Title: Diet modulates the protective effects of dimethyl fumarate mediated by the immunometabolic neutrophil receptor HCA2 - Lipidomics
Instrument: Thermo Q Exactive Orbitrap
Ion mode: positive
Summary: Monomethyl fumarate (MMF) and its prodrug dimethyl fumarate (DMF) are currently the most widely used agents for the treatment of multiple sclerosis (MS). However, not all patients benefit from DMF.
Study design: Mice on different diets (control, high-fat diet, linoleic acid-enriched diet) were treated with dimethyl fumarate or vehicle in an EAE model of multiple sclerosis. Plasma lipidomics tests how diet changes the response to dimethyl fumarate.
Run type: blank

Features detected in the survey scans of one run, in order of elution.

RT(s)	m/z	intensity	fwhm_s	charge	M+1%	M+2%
817	684.580	2.3e4	25	-	-	-
821	603.524	4.6e4	12	1	38	-
821	772.242	3.1e4	9	1	62	40
821	602.517	2.4e4	10	-	-	-
821	506.902	2.3e4	48	-	-	-
823	310.311	9.1e4	12	1	23	-
823	309.327	4.6e4	11	1	21	-
823	282.280	3.7e4	12	1	20	-
823	281.296	2.5e4	11	-	-	-
823	569.456	2.5e4	10	-	-	-
823	698.596	2.4e4	26	-	-	-
823	704.555	2.1e4	22	-	-	-
824	690.628	5.9e4	14	1	48	12
826	967.232	3.0e4	11	1	81	50
826	966.232	3.0e4	11	-	-	-
829	996.317	2.6e4	11	1	98	83
834	371.164	2.1e4	49	-	-	-
840	1020.345	3.1e4	12	1	96	69
840	714.593	2.8e4	11	1	37	-
841	646.530	2.5e4	14	1	58	-
845	533.459	1.4e5	11	1	38	-
845	555.442	7.0e4	9	1	52	11
849	784.670	2.1e4	11	1	51	-
851	510.893	3.9e4	6	-	-	-
854	717.565	1.7e5	18	1	68	-
856	1295.362	2.1e5	9	1	109	67
856	316.189	1.4e5	59	-	-	-
856	752.606	5.8e4	8	-	-	-
857	554.903	6.7e4	7	-	-	-
857	447.343	6.2e4	8	-	-	-
857	691.509	6.1e4	8	-	-	-
857	624.845	5.2e4	9	-	-	-
859	845.490	1.4e5	8	1	44	-
859	712.610	1.1e5	17	-	-	-
859	823.510	1.1e5	9	-	-	-
859	415.126	1.0e5	8	-	-	-
859	344.975	8.1e4	7	-	-	-
859	622.891	7.1e4	7	-	-	-
859	489.393	7.1e4	8	-	-	-
859	429.087	7.0e4	7	-	-	-
859	415.035	6.3e4	8	-	-	-
859	414.268	6.0e4	8	-	-	-
860	809.675	2.5e5	14	1	47	-
860	503.106	1.7e5	8	-	-	-
860	608.875	9.4e4	8	-	-	-
860	387.022	8.9e4	7	-	-	-
860	734.470	5.9e4	11	-	-	-
863	413.267	1.7e5	247	-	-	-
866	1615.393	2.5e5	13	-	-	-
867	712.483	2.2e5	12	-	-	-
867	590.522	2.0e5	9	-	-	-
867	577.536	1.7e5	16	-	-	-
867	406.327	1.1e5	24	-	-	-
869	607.388	2.3e5	15	-	-	-
869	570.455	2.2e5	8	-	-	-
869	686.550	1.8e5	16	-	-	-
869	566.887	1.7e5	24	-	-	-
869	430.912	1.7e5	20	-	-	-
869	420.339	1.7e5	9	-	-	-
870	591.530	2.3e5	11	-	-	-
870	512.914	2.0e5	12	-	-	-
872	1614.392	1.9e5	9	-	-	-
875	571.549	1.7e5	23	-	-	-
875	617.511	1.5e5	12	-	-	-
875	758.218	1.2e5	5	-	-	-
876	690.506	1.6e5	74	1	36	-
877	564.497	1.7e5	8	-	-	-
877	1215.906	5.0e4	8	-	-	-
877	302.937	4.4e4	23	-	-	-
880	569.452	1.1e5	8	1	51	-
880	638.573	3.1e4	5	-	-	-
880	585.427	2.7e4	8	-	-	-
880	869.848	2.3e4	16	-	-	-
881	643.528	1.3e5	11	1	43	-
884	806.710	2.4e4	12	-	-	-
887	698.594	6.1e4	23	1	45	-
887	551.504	2.4e4	23	-	-	-
889	703.550	1.1e5	24	1	47	11
890	369.352	1.4e5	17	1	30	-
890	558.489	7.1e4	17	1	41	-
890	545.459	3.8e4	11	1	33	-
890	704.642	2.7e4	11	1	43	-
892	666.569	1.4e5	10	1	41	12
892	567.442	2.2e4	8	-	-	-
894	623.502	4.8e4	15	1	57	-
894	693.565	3.2e4	18	1	40	-
895	687.559	2.2e4	26	-	-	-
896	1032.771	2.9e4	11	-	-	-
896	738.649	2.6e4	55	-	-	-
898	283.030	8.0e4	8	-	-	-
898	267.089	4.6e4	10	-	-	-
898	506.900	4.3e4	22	-	-	-
898	536.167	4.1e4	359	-	-	-
898	674.556	4.0e4	10	-	-	-
898	285.100	3.8e4	7	-	-	-
898	430.179	3.7e4	6	-	-	-
898	518.159	3.4e4	7	-	-	-
898	776.835	3.3e4	14	-	-	-
898	268.978	3.1e4	7	-	-	-
898	591.178	3.1e4	8	-	-	-
898	291.993	2.7e4	7	-	-	-
898	694.833	2.6e4	12	-	-	-
898	626.846	2.6e4	16	-	-	-
898	923.814	2.5e4	12	-	-	-
898	611.105	2.5e4	86	-	-	-
898	709.827	2.4e4	26	-	-	-
898	812.897	2.2e4	8	-	-	-
899	369.121	2.2e5	8	1	29	15
899	281.141	1.9e5	8	-	-	-
899	299.061	1.7e5	8	-	-	-
899	739.214	1.5e5	8	1	75	60
899	266.998	1.2e5	8	-	-	-
899	295.102	1.2e5	8	-	-	-
899	814.294	1.1e5	8	1	81	61
899	774.331	1.1e5	12	-	-	-
899	443.140	1.1e5	8	-	-	-
899	325.077	9.6e4	8	-	-	-
899	355.069	8.7e4	8	1	23	-
899	355.160	8.1e4	8	1	27	-
899	290.014	7.7e4	8	-	-	-
899	281.050	7.5e4	8	-	-	-
899	429.178	7.3e4	8	-	-	-
899	269.068	6.5e4	8	-	-	-
899	517.159	6.1e4	8	-	-	-
899	444.141	5.9e4	7	-	-	-
899	870.444	5.6e4	13	-	-	-
899	322.077	5.3e4	8	-	-	-
899	327.056	5.0e4	8	-	-	-
899	503.197	4.7e4	8	-	-	-
899	300.060	4.2e4	7	-	-	-
899	415.126	4.1e4	12	-	-	-
899	788.850	3.9e4	10	-	-	-
899	441.298	3.6e4	333	-	-	-
899	306.046	3.6e4	8	-	-	-
899	641.837	3.4e4	17	-	-	-
899	655.851	3.3e4	10	-	-	-
899	756.633	3.3e4	11	-	-	-
899	469.330	3.2e4	38	-	-	-
899	329.035	3.1e4	8	-	-	-
899	964.785	3.1e4	15	-	-	-
899	569.541	3.0e4	11	-	-	-
899	385.043	3.0e4	8	-	-	-
899	665.882	2.9e4	11	-	-	-
899	762.818	2.9e4	10	-	-	-
899	818.778	2.8e4	12	-	-	-
899	308.025	2.7e4	8	-	-	-
899	297.081	2.7e4	6	-	-	-
899	529.908	2.7e4	84	-	-	-
899	696.821	2.7e4	11	-	-	-
899	324.986	2.6e4	10	-	-	-
899	636.909	2.5e4	22	-	-	-
899	938.435	2.5e4	33	-	-	-
899	584.893	2.5e4	80	-	-	-
899	344.975	2.4e4	7	-	-	-
899	723.841	2.3e4	14	-	-	-
899	429.088	2.2e4	7	-	-	-
899	399.347	2.1e4	39	-	-	-
899	632.847	2.1e4	17	-	-	-
900	628.551	1.0e5	27	1	43	-
900	892.243	9.0e4	8	-	-	-
900	893.242	8.7e4	7	1	68	-
900	813.297	4.8e4	8	-	-	-
900	802.458	4.6e4	19	-	-	-
900	679.511	4.2e4	13	-	-	-
900	285.009	3.5e4	8	-	-	-
900	787.838	3.3e4	11	-	-	-
900	924.827	3.0e4	17	-	-	-
900	445.136	2.8e4	7	-	-	-
900	504.885	2.6e4	11	-	-	-
900	445.120	2.4e4	12	-	-	-
900	649.480	2.4e4	17	-	-	-
900	698.257	2.3e4	75	-	-	-
902	633.507	1.7e5	27	1	50	18
902	438.913	3.0e4	111	-	-	-
902	927.725	2.9e4	12	-	-	-
902	537.167	2.1e4	63	-	-	-
903	659.524	3.2e4	12	-	-	-
903	847.631	2.6e4	22	-	-	-
903	490.871	2.2e4	87	-	-	-
906	605.512	5.5e4	23	1	48	-
906	659.608	3.5e4	10	1	68	-
906	842.674	2.5e4	41	1	56	-
907	1070.335	2.7e4	9	1	90	99
910	815.620	3.2e4	11	1	48	-
912	567.478	1.3e5	12	1	43	9
912	562.523	1.2e5	12	1	41	10
912	583.452	7.0e4	12	1	39	10
912	920.765	4.1e4	15	1	73	-
913	704.621	6.2e4	11	1	42	-
913	762.687	2.8e4	11	1	49	-
913	664.628	2.3e4	11	-	-	-
917	1368.392	6.2e4	12	1	128	-
918	551.446	6.3e4	10	1	43	-
918	567.421	3.0e4	9	1	35	-
918	715.568	2.4e4	10	-	-	-
920	602.574	5.4e4	12	1	40	-
922	717.566	4.4e4	51	-	-	-
924	555.581	2.3e5	10	1	38	11
924	513.392	3.4e4	15	1	35	-
924	537.571	2.9e4	7	-	-	-
